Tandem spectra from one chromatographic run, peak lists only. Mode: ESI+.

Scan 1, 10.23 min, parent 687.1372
87.0428: 29 / 117.0899: 36 / 186.1234: 30 / 244.1663: 28 / 447.2885: 27 / 679.4678: 30
685.1562: 48 / 685.4388: 108 / 685.4809: 81 / 687.1374: 999

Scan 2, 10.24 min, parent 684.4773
117.0891: 999 / 233.1742: 531 / 267.1769: 554 / 305.8712: 558 / 389.2508: 616 / 447.2930: 537
467.3111: 523 / 563.3778: 498 / 621.4186: 575 / 679.4542: 983

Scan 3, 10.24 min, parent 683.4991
117.0889: 738 / 244.1669: 749 / 247.8274: 804 / 365.1351: 822 / 389.2512: 658 / 447.2978: 711
505.3330: 678 / 563.3771: 897 / 621.4216: 999 / 679.4734: 992

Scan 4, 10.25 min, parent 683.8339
81.0300: 533 / 87.0439: 607 / 99.0793: 662 / 117.0904: 999 / 175.1335: 574 / 267.1787: 699
447.2891: 940 / 563.3772: 742 / 621.4207: 564 / 679.4632: 868

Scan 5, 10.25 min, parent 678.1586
81.0293: 113 / 99.0779: 116 / 117.0895: 209 / 175.1301: 171 / 186.1243: 100 / 337.1037: 503
338.1079: 101 / 365.1336: 999 / 366.1402: 276 / 447.2916: 105

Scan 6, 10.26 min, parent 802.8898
87.0423: 143 / 233.1738: 79 / 784.2122: 75 / 795.5491: 86 / 799.6301: 133 / 799.9154: 70
800.5529: 312 / 800.8909: 337 / 801.2211: 264 / 802.8801: 999

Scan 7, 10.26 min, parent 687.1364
117.0906: 35 / 247.8310: 29 / 438.2878: 26 / 496.3322: 23 / 505.3339: 24 / 621.4167: 23
679.4658: 36 / 685.1497: 49 / 685.4353: 528 / 687.1371: 999

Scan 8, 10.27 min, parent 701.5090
365.1325: 166 / 419.2547: 403 / 698.4528: 582 / 698.5634: 175 / 698.9548: 528 / 699.4084: 341
699.4682: 616 / 699.5314: 193 / 699.9863: 622 / 701.5117: 999

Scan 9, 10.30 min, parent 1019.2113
563.3813: 21 / 621.4175: 22 / 737.5070: 23 / 795.5450: 20 / 1015.7096: 25 / 1016.2343: 101
1016.7368: 85 / 1017.2388: 73 / 1017.6895: 165 / 1019.2130: 999

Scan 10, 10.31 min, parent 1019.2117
563.3721: 19 / 679.4622: 19 / 737.5055: 20 / 795.5455: 23 / 1015.7081: 19 / 1016.2335: 100
1016.7345: 98 / 1017.2317: 75 / 1017.6872: 133 / 1019.2106: 999

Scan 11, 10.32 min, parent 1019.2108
563.3756: 17 / 621.4180: 19 / 737.5023: 25 / 853.5869: 19 / 1015.7109: 22 / 1016.2336: 118
1016.7336: 115 / 1017.2344: 71 / 1017.6886: 94 / 1019.2106: 999

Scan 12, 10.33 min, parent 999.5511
117.0924: 29 / 337.1035: 999 / 338.1066: 216 / 339.1096: 40 / 685.4315: 189 / 686.4296: 88

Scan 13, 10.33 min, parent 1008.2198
87.0407: 639 / 99.0797: 435 / 115.0735: 462 / 117.0895: 999 / 157.1218: 469 / 233.1758: 547
273.1892: 464 / 447.3024: 591 / 621.4231: 496 / 679.4658: 435

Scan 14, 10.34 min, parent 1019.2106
505.3320: 15 / 563.3748: 15 / 737.5007: 17 / 853.5841: 14 / 1015.7123: 17 / 1016.2297: 116
1016.7345: 133 / 1017.2368: 88 / 1017.6860: 93 / 1019.2116: 999

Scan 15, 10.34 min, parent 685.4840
117.0892: 569 / 409.2651: 575 / 438.2870: 546 / 447.2935: 776 / 467.3065: 545 / 496.3268: 530
505.3349: 734 / 563.3707: 590 / 621.4173: 711 / 679.4606: 999

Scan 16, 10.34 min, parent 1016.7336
87.0428: 123 / 505.3329: 135 / 563.3799: 121 / 621.4210: 116 / 679.4593: 218 / 737.5065: 124
795.5471: 141 / 853.5874: 168 / 911.6203: 114 / 1016.7299: 999

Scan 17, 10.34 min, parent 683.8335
117.0900: 665 / 389.2512: 820 / 438.2859: 793 / 447.2940: 742 / 495.2629: 654 / 496.3292: 635
563.3758: 554 / 621.4163: 657 / 663.4517: 852 / 679.4587: 999

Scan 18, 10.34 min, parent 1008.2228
87.0426: 612 / 117.0885: 749 / 175.1318: 999 / 273.1866: 697 / 389.2579: 494 / 447.2899: 680
505.3373: 577 / 621.4236: 623 / 795.5376: 599 / 853.5901: 771

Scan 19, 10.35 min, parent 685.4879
99.0793: 578 / 117.0906: 571 / 247.8298: 647 / 267.1780: 575 / 305.8707: 596 / 438.2895: 532
447.2916: 526 / 505.3344: 662 / 563.3778: 633 / 679.4629: 999

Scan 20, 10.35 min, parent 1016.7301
447.2953: 127 / 563.3741: 137 / 621.4214: 224 / 679.4608: 207 / 737.4948: 193 / 795.5482: 156
853.5861: 205 / 969.6830: 131 / 1015.2051: 149 / 1016.7342: 999

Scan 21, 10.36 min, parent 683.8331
117.0903: 566 / 389.2488: 622 / 447.2958: 741 / 467.3087: 661 / 496.3289: 676 / 505.3342: 751
563.3713: 554 / 621.4174: 634 / 663.4533: 556 / 679.4620: 999

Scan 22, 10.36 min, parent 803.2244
87.0424: 60 / 175.1329: 64 / 233.1774: 71 / 525.3534: 66 / 795.5536: 51 / 800.5473: 77
800.8851: 94 / 801.2286: 152 / 801.5714: 272 / 803.2233: 999

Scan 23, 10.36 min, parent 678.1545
247.8291: 399 / 337.1030: 684 / 365.1360: 999 / 409.2727: 380 / 438.2861: 493 / 447.2974: 612
495.2635: 524 / 551.3301: 378 / 663.4532: 981 / 664.4567: 370

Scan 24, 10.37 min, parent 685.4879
117.0904: 645 / 186.1236: 646 / 247.8307: 824 / 267.1768: 821 / 305.8725: 721 / 438.2869: 641
505.3343: 755 / 563.3757: 723 / 621.4187: 795 / 679.4635: 999

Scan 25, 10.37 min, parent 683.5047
99.0790: 579 / 117.0903: 694 / 267.1757: 548 / 438.2880: 752 / 447.2939: 984 / 467.3071: 694
505.3326: 881 / 563.3744: 724 / 621.4188: 629 / 679.4606: 999

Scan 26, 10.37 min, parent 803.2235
467.3126: 67 / 496.3341: 59 / 554.3820: 60 / 621.4229: 65 / 799.5834: 59 / 800.5576: 110
800.8889: 114 / 801.2369: 255 / 801.5685: 315 / 803.2224: 999

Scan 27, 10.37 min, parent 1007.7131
101.0947: 724 / 115.0754: 670 / 117.0902: 738 / 175.1313: 875 / 215.1434: 999 / 244.1612: 748
273.1854: 657 / 302.2060: 650 / 679.4525: 778 / 737.5059: 691

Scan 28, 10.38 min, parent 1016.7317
563.3704: 202 / 621.4204: 228 / 679.4614: 207 / 737.5006: 194 / 795.5475: 301 / 853.5844: 187
911.6277: 137 / 1014.2419: 141 / 1015.2036: 141 / 1016.7350: 999

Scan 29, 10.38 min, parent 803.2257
87.0425: 48 / 117.0903: 63 / 325.2212: 42 / 737.5082: 44 / 795.8916: 40 / 799.6179: 46
800.5484: 55 / 801.2369: 98 / 801.5642: 199 / 803.2219: 999

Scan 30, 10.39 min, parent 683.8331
99.0794: 529 / 247.8291: 799 / 305.8729: 686 / 409.2654: 622 / 447.2937: 731 / 467.3090: 699
505.3338: 678 / 563.3770: 602 / 621.4164: 758 / 679.4586: 999

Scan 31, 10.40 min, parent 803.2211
87.0440: 60 / 117.0894: 46 / 244.1650: 46 / 686.8055: 61 / 737.4924: 58 / 799.6082: 48
800.8799: 72 / 801.2291: 105 / 801.5698: 188 / 803.2224: 999

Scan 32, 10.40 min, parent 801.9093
87.0427: 853 / 175.1369: 761 / 447.2902: 578 / 467.8104: 859 / 496.3250: 842 / 621.4216: 632
679.4558: 605 / 737.4928: 583 / 800.2488: 540 / 801.9066: 999

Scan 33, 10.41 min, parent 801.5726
306.2088: 480 / 331.2250: 448 / 389.2578: 824 / 438.2973: 469 / 525.3542: 999 / 525.8550: 595
737.5083: 721 / 795.5485: 808 / 799.5930: 480 / 799.6270: 650

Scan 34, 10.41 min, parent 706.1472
365.1357: 999 / 366.1408: 209 / 686.8048: 383 / 687.1428: 364 / 687.4645: 231 / 687.8044: 100
703.8278: 104 / 704.1650: 96 / 704.4764: 154 / 706.1478: 952

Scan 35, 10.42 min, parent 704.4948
87.0439: 96 / 364.2494: 104 / 365.1364: 999 / 366.1427: 167 / 487.3137: 96 / 619.3981: 99
686.8024: 171 / 687.1425: 225 / 701.5699: 114 / 702.5899: 97

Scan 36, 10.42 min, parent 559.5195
87.0430: 43 / 226.9539: 21 / 255.2310: 26 / 337.1006: 20 / 493.0056: 29 / 515.3200: 47
516.3188: 21 / 556.3972: 23 / 557.4440: 28 / 559.5202: 999

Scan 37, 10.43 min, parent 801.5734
117.0897: 407 / 157.1176: 271 / 175.1297: 500 / 380.2450: 287 / 525.8500: 274 / 737.4945: 358
795.5408: 342 / 799.2381: 281 / 799.5357: 305 / 801.5717: 999

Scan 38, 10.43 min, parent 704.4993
87.0424: 117 / 117.0882: 100 / 365.1351: 999 / 366.1349: 195 / 467.3049: 95 / 505.3324: 105
686.8067: 179 / 687.1371: 242 / 701.5764: 98 / 704.5042: 211

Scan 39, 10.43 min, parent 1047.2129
87.0422: 127 / 1018.6949: 201 / 1019.2172: 118 / 1019.7137: 71 / 1043.3739: 51 / 1043.7694: 47
1044.2389: 173 / 1044.7297: 219 / 1045.2396: 128 / 1047.2159: 999

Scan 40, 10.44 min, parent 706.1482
81.0300: 65 / 87.0426: 133 / 365.1368: 680 / 366.1400: 120 / 686.8138: 140 / 687.1393: 173
687.4753: 105 / 704.1580: 104 / 704.4838: 97 / 706.1477: 999

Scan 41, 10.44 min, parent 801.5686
99.0801: 470 / 117.0914: 409 / 175.1315: 432 / 267.1789: 403 / 467.8087: 400 / 554.3713: 464
796.5499: 351 / 799.5702: 535 / 799.6264: 412 / 801.5782: 999

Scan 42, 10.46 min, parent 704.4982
87.0423: 191 / 117.0891: 201 / 175.1328: 238 / 233.1772: 201 / 305.8745: 181 / 313.1974: 178
365.1334: 999 / 366.1393: 167 / 686.8006: 224 / 687.1368: 237

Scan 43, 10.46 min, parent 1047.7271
87.0411: 63 / 117.0909: 64 / 795.5396: 61 / 1018.7154: 123 / 1019.2139: 102 / 1044.2240: 107
1044.7271: 124 / 1045.2347: 193 / 1045.7404: 160 / 1047.7218: 999

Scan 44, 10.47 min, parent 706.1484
87.0433: 35 / 117.0891: 46 / 365.1363: 210 / 438.2941: 40 / 505.3297: 36 / 679.4569: 35
703.8181: 65 / 704.1591: 68 / 704.4852: 53 / 706.1497: 999

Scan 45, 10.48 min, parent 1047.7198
87.0402: 48 / 1018.7146: 35 / 1019.7085: 33 / 1024.2208: 49 / 1024.7258: 36 / 1044.2362: 121
1044.7274: 97 / 1045.2417: 131 / 1045.7437: 150 / 1047.7264: 999

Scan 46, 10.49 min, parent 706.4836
81.0298: 37 / 325.2159: 38 / 365.1375: 162 / 409.2629: 37 / 447.2870: 43 / 496.3268: 38
704.1587: 72 / 704.4800: 106 / 704.8321: 80 / 706.4858: 999

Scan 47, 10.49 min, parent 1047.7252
87.0404: 42 / 795.5413: 39 / 1018.7167: 48 / 1019.2123: 44 / 1024.2034: 40 / 1044.2356: 138
1044.7357: 102 / 1045.2439: 148 / 1045.7383: 140 / 1047.7217: 999

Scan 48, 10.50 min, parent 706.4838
87.0428: 41 / 117.0897: 43 / 267.1766: 35 / 365.1351: 156 / 467.3100: 35 / 679.4566: 46
704.1596: 57 / 704.4875: 76 / 704.8342: 87 / 706.4851: 999

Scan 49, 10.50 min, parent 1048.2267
87.0425: 47 / 621.4240: 31 / 1024.2019: 44 / 1044.2339: 69 / 1044.7291: 102 / 1045.2366: 149
1045.7532: 127 / 1046.2682: 57 / 1046.7114: 544 / 1048.2307: 999

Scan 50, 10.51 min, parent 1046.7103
87.0425: 96 / 621.4140: 50 / 737.4979: 59 / 853.5849: 96 / 1023.7015: 59 / 1024.2076: 113
1043.2847: 59 / 1044.2302: 239 / 1044.7240: 268 / 1046.7096: 999

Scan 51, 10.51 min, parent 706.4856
87.0425: 38 / 99.0792: 32 / 117.0901: 43 / 267.1774: 29 / 365.1368: 116 / 703.8322: 33
704.1567: 39 / 704.4950: 72 / 704.8327: 92 / 706.4853: 999

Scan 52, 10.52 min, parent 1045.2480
87.0425: 203 / 117.0900: 367 / 505.3365: 275 / 679.4749: 304 / 737.4934: 230 / 795.5463: 216
853.5853: 232 / 1023.7027: 209 / 1042.2588: 254 / 1045.2483: 999

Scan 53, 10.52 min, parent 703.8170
99.0794: 866 / 117.0906: 729 / 186.1231: 540 / 365.1364: 999 / 389.2505: 516 / 409.2648: 477
447.2880: 659 / 467.3067: 457 / 621.4162: 453 / 679.4597: 498

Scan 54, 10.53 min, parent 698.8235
87.0425: 653 / 99.0801: 755 / 117.0902: 999 / 175.1315: 559 / 186.1245: 507 / 467.3092: 599
559.5210: 731 / 696.1344: 728 / 696.4807: 794 / 696.8065: 794

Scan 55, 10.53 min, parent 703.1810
87.0431: 944 / 117.0909: 982 / 175.1326: 807 / 365.1361: 999 / 389.2533: 722 / 438.2885: 815
447.2953: 826 / 496.3330: 906 / 563.3726: 700 / 621.4182: 659

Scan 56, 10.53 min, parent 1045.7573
87.0440: 467 / 99.0784: 233 / 447.2981: 177 / 505.3412: 172 / 679.4708: 305 / 737.5082: 342
853.5759: 217 / 854.5882: 198 / 1044.2283: 635 / 1045.7443: 999

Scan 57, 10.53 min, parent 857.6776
81.0703: 66 / 87.0430: 80 / 99.0787: 62 / 670.9464: 68 / 802.8947: 106 / 803.2186: 81
803.5729: 81 / 853.5894: 70 / 854.5807: 142 / 857.6696: 999

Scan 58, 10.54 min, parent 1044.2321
87.0439: 807 / 186.1217: 398 / 447.3022: 460 / 505.3432: 398 / 621.4202: 619 / 737.5032: 510
795.5351: 563 / 911.6359: 589 / 1024.2031: 419 / 1044.2357: 999

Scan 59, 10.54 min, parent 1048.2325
679.4664: 16 / 795.5472: 21 / 853.5871: 16 / 1044.2258: 34 / 1044.7379: 41 / 1045.2518: 124
1045.7523: 152 / 1046.2600: 103 / 1046.7079: 264 / 1048.2327: 999

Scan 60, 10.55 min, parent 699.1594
101.0954: 579 / 117.0894: 894 / 175.1346: 545 / 186.1254: 593 / 247.8315: 656 / 438.2894: 711
467.3076: 999 / 525.3541: 572 / 696.1401: 640 / 696.4647: 577

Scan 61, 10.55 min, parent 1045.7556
87.0417: 214 / 447.2895: 208 / 505.3361: 267 / 563.3771: 240 / 621.4193: 205 / 679.4540: 272
737.5043: 215 / 795.5460: 227 / 1044.2279: 275 / 1045.7544: 999

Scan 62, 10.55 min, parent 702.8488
99.0790: 557 / 117.0904: 999 / 175.1328: 580 / 409.2634: 518 / 438.2908: 832 / 447.2939: 793
467.3102: 526 / 505.3355: 512 / 563.3764: 584 / 679.4604: 574

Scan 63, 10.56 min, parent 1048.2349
679.4666: 21 / 737.5040: 22 / 738.5018: 16 / 1044.2319: 27 / 1044.7369: 47 / 1045.2549: 126
1045.7576: 154 / 1046.2543: 97 / 1046.7145: 212 / 1048.2352: 999

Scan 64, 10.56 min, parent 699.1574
87.0424: 780 / 99.0787: 847 / 101.0955: 596 / 117.0895: 999 / 233.1734: 675 / 247.8311: 654
438.2936: 598 / 447.2967: 842 / 496.3349: 810 / 679.4612: 695

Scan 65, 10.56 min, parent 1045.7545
87.0428: 239 / 99.0793: 195 / 621.4202: 169 / 737.5029: 311 / 795.5477: 287 / 853.5808: 218
911.6277: 214 / 1043.2887: 141 / 1044.2317: 260 / 1045.7628: 999

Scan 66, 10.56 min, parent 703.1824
267.1790: 698 / 365.1368: 612 / 389.2552: 601 / 438.2893: 624 / 447.2953: 819 / 467.3077: 634
505.3377: 708 / 563.3806: 636 / 621.4216: 895 / 679.4625: 999

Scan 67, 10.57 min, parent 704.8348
117.0901: 486 / 247.8308: 380 / 267.1771: 312 / 305.8716: 391 / 344.9049: 325 / 365.1369: 550
389.2556: 324 / 621.4208: 324 / 679.4594: 383 / 704.8368: 999

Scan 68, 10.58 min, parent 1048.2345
505.3379: 18 / 621.4138: 23 / 795.5411: 18 / 853.5928: 22 / 1044.7347: 24 / 1045.2520: 94
1045.7559: 123 / 1046.2557: 71 / 1046.7104: 146 / 1048.2323: 999

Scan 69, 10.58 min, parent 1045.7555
563.3688: 198 / 621.4214: 224 / 679.4627: 275 / 737.5021: 279 / 795.5417: 279 / 853.5881: 191
911.6249: 247 / 969.6731: 170 / 1044.2228: 294 / 1045.7596: 999

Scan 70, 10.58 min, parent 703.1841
99.0787: 727 / 117.0903: 723 / 175.1345: 686 / 389.2527: 648 / 438.2892: 942 / 447.2940: 999
467.3100: 767 / 496.3318: 638 / 621.4215: 667 / 679.4644: 686

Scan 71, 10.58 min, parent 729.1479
685.4380: 999 / 686.4346: 630 / 705.8033: 205 / 706.1525: 808 / 706.4853: 855 / 706.8188: 745
707.1469: 247 / 725.5891: 391 / 726.5948: 278 / 727.4772: 333

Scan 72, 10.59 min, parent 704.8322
117.0902: 403 / 305.8731: 400 / 365.1384: 490 / 389.2525: 329 / 409.2688: 329 / 438.2897: 353
505.3354: 383 / 621.4155: 365 / 679.4604: 411 / 704.8337: 999

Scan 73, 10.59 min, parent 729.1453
685.4328: 999 / 686.4382: 470 / 706.1448: 697 / 706.4854: 741 / 706.8191: 501 / 707.1638: 211
725.4872: 138 / 725.5906: 321 / 726.5940: 270 / 727.4760: 253

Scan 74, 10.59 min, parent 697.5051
117.0896: 699 / 233.1750: 567 / 389.2500: 713 / 409.2639: 930 / 409.7674: 630 / 447.2929: 601
467.3098: 639 / 467.8095: 576 / 496.3335: 999 / 525.3489: 627

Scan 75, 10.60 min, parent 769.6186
101.0653: 39 / 195.0015: 32 / 253.1647: 43 / 483.3513: 32 / 706.1478: 45 / 706.4982: 32
765.6115: 45 / 767.5980: 50 / 767.8636: 33 / 769.6205: 999

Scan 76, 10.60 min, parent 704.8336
99.0788: 266 / 117.0903: 348 / 175.1312: 252 / 305.8738: 258 / 365.1371: 370 / 389.2535: 277
496.3278: 286 / 621.4160: 282 / 679.4599: 299 / 704.8300: 999

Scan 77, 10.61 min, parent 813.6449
150.1044: 35 / 283.2650: 49 / 284.2660: 34 / 383.2592: 33 / 706.4944: 60 / 792.0360: 33
810.6635: 45 / 811.5737: 32 / 812.0572: 43 / 813.6433: 999

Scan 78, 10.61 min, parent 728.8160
685.4335: 963 / 686.4396: 569 / 706.1459: 650 / 706.4867: 999 / 706.8144: 549 / 707.1672: 200
725.4951: 232 / 725.5901: 567 / 726.1686: 130 / 726.5893: 419

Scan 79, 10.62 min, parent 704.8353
99.0804: 367 / 117.0897: 471 / 365.1339: 424 / 438.2878: 331 / 447.2921: 378 / 467.3109: 441
505.3357: 423 / 621.4197: 328 / 679.4572: 391 / 704.8334: 999

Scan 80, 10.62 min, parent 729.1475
685.4363: 999 / 686.4427: 453 / 706.1528: 659 / 706.4868: 997 / 706.8223: 515 / 707.1566: 273
725.5894: 498 / 725.8273: 130 / 726.5936: 357 / 727.4720: 368

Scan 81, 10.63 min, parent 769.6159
283.2652: 63 / 285.2798: 51 / 706.4866: 81 / 707.1468: 50 / 765.6212: 53 / 766.6144: 64
767.5972: 54 / 767.6411: 45 / 767.8550: 47 / 769.6226: 999

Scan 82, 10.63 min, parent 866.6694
117.0904: 77 / 706.1392: 57 / 706.4813: 128 / 862.2587: 55 / 863.5859: 126 / 863.6712: 122
864.5705: 93 / 864.6264: 70 / 864.6933: 104 / 866.6740: 999

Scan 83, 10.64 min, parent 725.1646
685.4343: 999 / 686.4413: 369 / 687.4391: 111 / 706.1511: 608 / 706.4828: 541 / 706.8132: 249
707.1527: 212 / 722.5044: 119 / 723.5894: 128 / 725.1572: 249

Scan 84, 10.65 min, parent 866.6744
581.4123: 47 / 706.8176: 47 / 802.8817: 61 / 861.9412: 46 / 862.2628: 76 / 863.5688: 89
863.6686: 106 / 864.5789: 140 / 864.6816: 76 / 866.6731: 999

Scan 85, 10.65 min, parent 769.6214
101.0678: 56 / 283.2620: 44 / 284.2704: 42 / 706.1560: 41 / 706.4871: 53 / 744.5140: 22
767.5134: 37 / 767.6205: 32 / 768.0131: 23 / 769.6177: 999

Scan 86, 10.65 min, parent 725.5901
685.4396: 665 / 686.4396: 425 / 687.4496: 87 / 706.1530: 839 / 706.4860: 513 / 706.8203: 418
707.1578: 160 / 723.5049: 199 / 723.5744: 90 / 725.5916: 999

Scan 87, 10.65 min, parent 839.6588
81.0337: 69 / 309.2810: 96 / 835.5778: 93 / 835.7118: 70 / 835.8840: 65 / 836.0777: 63
836.6447: 89 / 837.5362: 61 / 837.6353: 61 / 839.6632: 999

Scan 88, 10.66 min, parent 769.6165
283.2621: 24 / 340.0162: 22 / 559.5025: 22 / 706.1650: 29 / 754.9881: 25 / 766.5063: 27
766.5936: 30 / 767.5687: 32 / 767.6528: 26 / 769.6173: 999

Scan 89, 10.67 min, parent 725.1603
115.0741: 153 / 685.4335: 999 / 686.4432: 345 / 687.4509: 221 / 706.1513: 793 / 706.4836: 704
706.8182: 373 / 707.1585: 176 / 723.5555: 142 / 725.1512: 832

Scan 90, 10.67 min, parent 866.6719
341.1424: 57 / 581.4114: 63 / 803.5621: 57 / 859.6108: 65 / 862.5978: 73 / 863.5759: 98
863.6725: 147 / 864.5964: 224 / 864.6864: 84 / 866.6724: 999

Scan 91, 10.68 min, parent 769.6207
101.0661: 21 / 283.2611: 32 / 284.2615: 28 / 487.3044: 33 / 513.3636: 19 / 706.4759: 22
765.6839: 28 / 766.8901: 20 / 767.6182: 30 / 769.6187: 999

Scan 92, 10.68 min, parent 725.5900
87.0416: 147 / 685.4375: 423 / 686.4396: 148 / 706.1480: 401 / 706.4894: 517 / 706.8226: 241
707.1603: 168 / 723.4977: 94 / 723.8459: 78 / 725.5929: 999

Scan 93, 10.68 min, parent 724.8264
87.0423: 130 / 685.4350: 999 / 686.4417: 606 / 687.4539: 129 / 706.1555: 810 / 706.4840: 785
706.8199: 690 / 722.5109: 186 / 723.1617: 106 / 724.8173: 730

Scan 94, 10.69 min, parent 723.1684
117.0892: 189 / 283.2630: 173 / 685.4345: 999 / 686.4437: 263 / 706.1573: 283 / 719.5026: 169
720.6344: 189 / 721.4997: 333 / 721.5780: 206 / 723.1673: 196

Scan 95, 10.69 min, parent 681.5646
337.1054: 484 / 338.1043: 110 / 365.1342: 999 / 366.1411: 177 / 495.2655: 59 / 663.4533: 136
664.4620: 48 / 678.4084: 147 / 679.4477: 97 / 681.5596: 244

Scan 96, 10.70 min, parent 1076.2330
87.0418: 189 / 233.1728: 67 / 1047.7318: 281 / 1048.2297: 330 / 1048.7136: 108 / 1049.2755: 52
1073.2444: 181 / 1073.7609: 145 / 1074.2562: 95 / 1076.2296: 999

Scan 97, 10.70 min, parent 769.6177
101.0694: 79 / 153.0906: 32 / 283.2606: 86 / 284.2684: 35 / 365.1345: 29 / 706.4869: 44
745.2060: 32 / 766.6586: 30 / 767.5844: 40 / 769.6191: 999

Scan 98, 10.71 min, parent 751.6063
706.1516: 98 / 706.4751: 140 / 706.8281: 108 / 725.4883: 109 / 725.8225: 69 / 748.5120: 143
749.5135: 173 / 749.5898: 91 / 749.8441: 134 / 751.6064: 999

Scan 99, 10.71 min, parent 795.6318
175.1315: 109 / 309.2795: 106 / 389.2470: 68 / 438.2903: 91 / 706.1624: 70 / 791.5429: 74
792.5509: 117 / 793.4987: 379 / 793.5695: 119 / 795.6328: 999

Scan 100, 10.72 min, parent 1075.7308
175.1346: 66 / 337.1143: 48 / 1047.7302: 141 / 1048.2170: 98 / 1048.7284: 107 / 1049.2445: 59
1052.7323: 50 / 1073.2644: 207 / 1073.7528: 311 / 1075.7269: 999

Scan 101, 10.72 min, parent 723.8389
87.0423: 273 / 283.2601: 218 / 685.4354: 999 / 686.4363: 457 / 706.1536: 374 / 706.4818: 432
706.8158: 170 / 721.4969: 373 / 721.5665: 173 / 723.8436: 345

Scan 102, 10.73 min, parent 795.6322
215.1461: 60 / 305.8742: 75 / 380.2538: 68 / 389.2586: 63 / 467.3092: 62 / 679.4547: 58
757.5223: 61 / 793.0488: 67 / 793.4969: 330 / 795.6329: 999

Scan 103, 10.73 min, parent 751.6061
389.2509: 50 / 706.4926: 115 / 706.8256: 70 / 725.4952: 96 / 726.5048: 50 / 748.1783: 79
748.5107: 117 / 749.5101: 164 / 749.8475: 77 / 751.6053: 999

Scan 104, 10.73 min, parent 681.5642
337.1040: 525 / 338.1100: 127 / 365.1356: 999 / 366.1381: 238 / 495.2652: 93 / 608.3974: 71
663.4512: 61 / 678.4021: 91 / 679.4528: 61 / 681.5649: 607

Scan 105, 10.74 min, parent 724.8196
87.0433: 125 / 685.4367: 356 / 686.4427: 191 / 706.1487: 228 / 706.4898: 253 / 706.8217: 189
721.5001: 127 / 722.4993: 76 / 723.1700: 199 / 724.8217: 999

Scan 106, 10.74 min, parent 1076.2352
87.0451: 78 / 1047.7305: 131 / 1048.2362: 70 / 1048.7290: 89 / 1049.2262: 42 / 1053.2205: 73
1073.2529: 135 / 1073.7402: 112 / 1074.2534: 84 / 1076.2314: 999

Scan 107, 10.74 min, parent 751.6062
87.0426: 79 / 706.1586: 92 / 706.4770: 88 / 706.8289: 87 / 725.4922: 112 / 748.4973: 142
748.8607: 71 / 749.5018: 222 / 749.8437: 249 / 751.6060: 999

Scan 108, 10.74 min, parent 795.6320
117.0904: 103 / 175.1314: 105 / 467.3099: 81 / 496.3243: 86 / 505.3401: 134 / 525.3541: 115
554.3702: 77 / 706.8129: 96 / 793.4893: 443 / 795.6321: 999

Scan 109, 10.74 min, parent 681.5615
337.1045: 553 / 365.1358: 999 / 366.1403: 462 / 367.1443: 98 / 551.3281: 125 / 663.4492: 118
664.4576: 72 / 678.4023: 132 / 679.4575: 179 / 681.5685: 915

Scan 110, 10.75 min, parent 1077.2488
1047.7345: 113 / 1048.2283: 108 / 1048.7446: 150 / 1073.2545: 144 / 1073.7676: 87 / 1074.2551: 174
1074.7666: 98 / 1075.2908: 110 / 1075.7302: 999 / 1077.2422: 789

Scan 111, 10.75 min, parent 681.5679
283.2606: 78 / 337.1032: 536 / 338.1032: 80 / 365.1342: 782 / 366.1424: 170 / 383.1411: 57
663.4456: 67 / 678.4039: 86 / 679.4814: 73 / 681.5654: 999

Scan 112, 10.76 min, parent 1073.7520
87.0435: 608 / 175.1280: 167 / 200.1182: 192 / 203.1266: 220 / 679.4723: 178 / 1024.6814: 174
1047.7151: 185 / 1070.7631: 491 / 1071.7770: 199 / 1073.7551: 999

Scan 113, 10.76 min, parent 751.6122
99.0804: 83 / 706.1573: 97 / 706.4882: 143 / 706.8099: 78 / 725.8389: 72 / 726.1650: 89
748.4970: 198 / 749.5099: 199 / 749.8447: 138 / 751.6080: 999

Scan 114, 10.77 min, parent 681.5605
337.1050: 422 / 338.1073: 61 / 365.1363: 999 / 366.1390: 179 / 607.3965: 46 / 663.4473: 53
678.4062: 62 / 679.4156: 46 / 679.4908: 45 / 681.5623: 586

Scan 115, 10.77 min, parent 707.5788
365.1363: 999 / 438.2886: 286 / 447.2925: 327 / 621.4167: 294 / 679.4585: 314 / 704.5018: 424
705.1732: 325 / 705.4811: 390 / 705.8232: 289 / 707.5800: 889

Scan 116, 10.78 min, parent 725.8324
87.0439: 69 / 117.0891: 71 / 685.4315: 202 / 686.4422: 99 / 706.1513: 105 / 706.4899: 115
723.5067: 88 / 723.8410: 212 / 724.1812: 210 / 725.8317: 999

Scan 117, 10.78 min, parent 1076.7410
87.0443: 72 / 853.5787: 53 / 1047.7170: 63 / 1048.2432: 69 / 1048.7473: 49 / 1073.2382: 180
1073.7555: 179 / 1074.2621: 99 / 1074.7684: 155 / 1076.7463: 999

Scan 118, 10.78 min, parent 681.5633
337.1060: 410 / 338.1125: 91 / 365.1361: 998 / 366.1392: 301 / 663.4429: 51 / 678.4067: 153
679.4141: 60 / 679.4648: 73 / 679.4839: 72 / 681.5632: 999

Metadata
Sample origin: Homo sapiens
Instrument: maXis
Material: feces
Study: Danone fermentation study
Accession: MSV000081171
